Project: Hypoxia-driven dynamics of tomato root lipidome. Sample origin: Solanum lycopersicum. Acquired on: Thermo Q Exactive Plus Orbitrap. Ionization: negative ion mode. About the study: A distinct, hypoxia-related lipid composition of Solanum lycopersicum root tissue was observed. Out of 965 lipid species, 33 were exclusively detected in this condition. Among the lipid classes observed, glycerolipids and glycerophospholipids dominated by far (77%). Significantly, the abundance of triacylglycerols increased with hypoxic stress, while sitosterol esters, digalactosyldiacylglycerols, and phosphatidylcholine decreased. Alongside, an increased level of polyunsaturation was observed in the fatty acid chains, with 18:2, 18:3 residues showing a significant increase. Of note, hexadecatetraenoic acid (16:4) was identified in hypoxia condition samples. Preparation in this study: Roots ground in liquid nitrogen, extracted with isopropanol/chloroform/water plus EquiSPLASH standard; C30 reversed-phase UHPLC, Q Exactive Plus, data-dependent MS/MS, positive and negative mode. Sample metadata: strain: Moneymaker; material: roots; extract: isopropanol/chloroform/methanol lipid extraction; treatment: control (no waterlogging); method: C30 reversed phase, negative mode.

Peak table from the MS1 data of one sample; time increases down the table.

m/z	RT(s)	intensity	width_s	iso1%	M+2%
393.8316	1871	5.3e4	47	-	-
279.0723	1871	5.1e4	19	-	-
138.0185	1872	4.7e5	89	-	-
359.1899	1872	2.9e5	563	-	-
112.9804	1874	2.7e5	19	-	-
319.8173	1874	8.0e4	151	-	-
220.8139	1876	2.5e5	157	-	-
481.8840	1876	1.3e5	188	-	-
127.0388	1877	1.2e5	749	-	-
313.9715	1879	8.5e4	253	-	-
439.8214	1881	1.2e5	186	-	-
427.2854	1881	5.5e4	107	-	-
165.0184	1882	9.9e4	277	-	-
112.9977	1882	7.7e4	26	-	-
321.8143	1882	7.4e4	186	-	-
101.9401	1882	5.3e4	63	-	-
357.7822	1887	7.1e4	156	-	-
300.9194	1889	9.4e4	233	-	-
529.8742	1889	6.9e4	161	-	-
596.8624	1889	5.3e4	63	-	-
368.9078	1889	5.1e4	147	-	-
113.0230	1890	3.4e5	10	-	-
459.8866	1890	2.9e5	401	43	-
257.8567	1890	8.8e4	156	-	-
353.2125	1892	2.6e5	624	-	-
386.2087	1892	6.9e4	207	-	-
573.8639	1894	7.4e4	165	-	-
158.8921	1894	6.7e4	34	-	-
159.0289	1894	5.1e4	425	-	-
112.9717	1895	5.0e4	67	-	-
112.9805	1897	2.6e5	45	-	-
113.0242	1898	1.8e5	8	-	-
112.9450	1900	2.6e5	18	-	-
499.4357	1900	6.6e4	148	-	-
457.8922	1903	5.8e4	71	-	-
113.0231	1907	3.3e5	13	-	-
112.9804	1910	2.7e5	28	-	-
425.7697	1910	7.7e4	118	-	-
294.1796	1916	8.5e4	109	-	-
527.8739	1918	3.6e5	368	-	-
